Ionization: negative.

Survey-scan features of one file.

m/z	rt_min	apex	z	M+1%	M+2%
162.982	6.82	1.1e1	-	-	-
100.928	6.84	1.2e1	-	-	-
161.862	6.84	7.1e0	-	-	-
157.857	6.84	7.1e0	-	-	-
127.870	6.85	1.7e1	-	-	-
114.933	6.87	1.0e1	-	-	-
118.989	6.87	5.1e0	-	-	-
146.939	6.87	2.4e1	-	-	-
134.985	6.88	1.4e1	-	-	-
933.432	6.88	2.0e0	-	-	-
145.928	6.89	1.5e1	-	-	-
137.009	6.90	3.6e1	-	-	-
115.921	6.90	2.8e1	-	-	-
114.936	6.90	6.2e0	-	-	-
112.983	6.92	5.1e0	-	-	-
629.228	6.93	4.1e0	-	-	-
678.120	6.93	3.0e0	-	-	-
103.917	6.93	1.7e1	-	-	-
184.860	6.93	3.0e0	-	-	-
173.867	6.94	1.7e1	-	-	-
127.867	6.94	1.6e1	-	-	-
153.871	6.94	5.7e0	-	-	-
691.258	6.94	4.1e0	-	-	-
169.877	6.95	4.1e0	-	-	-
152.909	6.96	5.1e0	-	-	-
160.890	6.96	4.1e0	-	-	-
158.893	6.96	3.0e0	-	-	-
206.969	6.97	2.0e1	-	-	-
118.996	6.97	7.1e0	-	-	-
123.904	6.97	5.1e0	-	-	-
779.264	6.97	3.0e0	-	-	-
217.858	6.98	1.1e1	-	-	-
561.291	6.98	6.1e0	-	-	-
158.934	6.98	2.0e0	-	-	-
118.988	6.98	8.5e0	-	-	-
749.346	6.98	3.0e0	-	-	-
677.309	6.98	2.0e0	-	-	-
807.269	6.98	2.0e0	-	-	-
126.879	6.99	5.1e0	-	-	-
123.895	7.00	4.7e0	-	-	-
170.833	7.01	4.4e0	-	-	-
129.870	7.01	4.1e0	-	-	-
135.900	7.02	1.0e1	-	-	-
162.837	7.03	1.1e1	-	-	-
145.927	7.03	1.0e1	-	-	-
147.880	7.03	5.1e0	-	-	-
449.727	7.03	3.0e0	-	-	-
118.938	7.04	7.1e0	-	-	-
162.981	7.04	1.3e1	-	-	-
677.121	7.04	1.0e1	-	-	-
157.858	7.04	6.1e0	-	-	-
136.885	7.04	5.5e0	-	-	-
143.991	7.04	5.1e0	-	-	-
152.901	7.05	4.1e0	-	-	-
137.008	7.06	3.8e1	-	-	-
183.011	7.06	1.4e1	-	-	-
215.861	7.06	8.4e0	-	-	-
678.108	7.06	5.1e0	-	-	-
372.033	7.06	3.0e0	-	-	-
160.839	7.08	1.2e1	-	-	-
825.316	7.08	3.0e0	-	-	-
153.860	7.08	2.0e0	-	-	-
387.793	7.08	2.0e0	-	-	-
100.934	7.09	2.0e1	-	-	-
207.838	7.09	1.0e1	-	-	-
114.939	7.09	8.3e0	-	-	-
123.901	7.09	5.1e0	-	-	-
586.305	7.09	3.0e0	-	-	-
183.016	7.09	1.5e1	-	-	-
101.940	7.09	7.1e0	-	-	-
492.094	7.09	3.0e0	-	-	-
162.982	7.10	1.4e1	-	-	-
155.863	7.10	4.4e0	-	-	-
218.866	7.11	1.5e1	-	-	-
172.837	7.11	7.6e0	-	-	-
125.872	7.12	2.8e1	-	-	-
134.902	7.13	4.1e0	-	-	-
164.839	7.13	4.1e0	-	-	-
469.772	7.13	4.1e0	-	-	-
115.922	7.14	2.1e1	-	-	-
161.856	7.15	1.1e1	-	-	-
187.982	7.15	7.9e0	-	-	-
171.935	7.15	3.2e0	-	-	-
127.869	7.15	1.6e1	-	-	-
199.850	7.15	8.1e0	-	-	-
127.944	7.15	3.0e0	-	-	-
206.972	7.16	1.8e1	-	-	-
144.928	7.16	1.1e1	-	-	-
178.978	7.17	1.0e1	-	-	-
157.852	7.17	4.1e0	-	-	-
505.335	7.17	4.1e0	-	-	-
190.874	7.18	5.1e0	-	-	-
151.921	7.18	4.1e0	-	-	-
176.862	7.19	5.1e0	-	-	-
1368.116	7.19	2.0e0	-	-	-
375.824	7.19	2.0e0	-	-	-
195.812	7.20	8.1e0	-	-	-
125.929	7.20	7.2e0	-	-	-
181.900	7.20	3.0e0	-	-	-
115.919	7.20	2.8e1	-	-	-
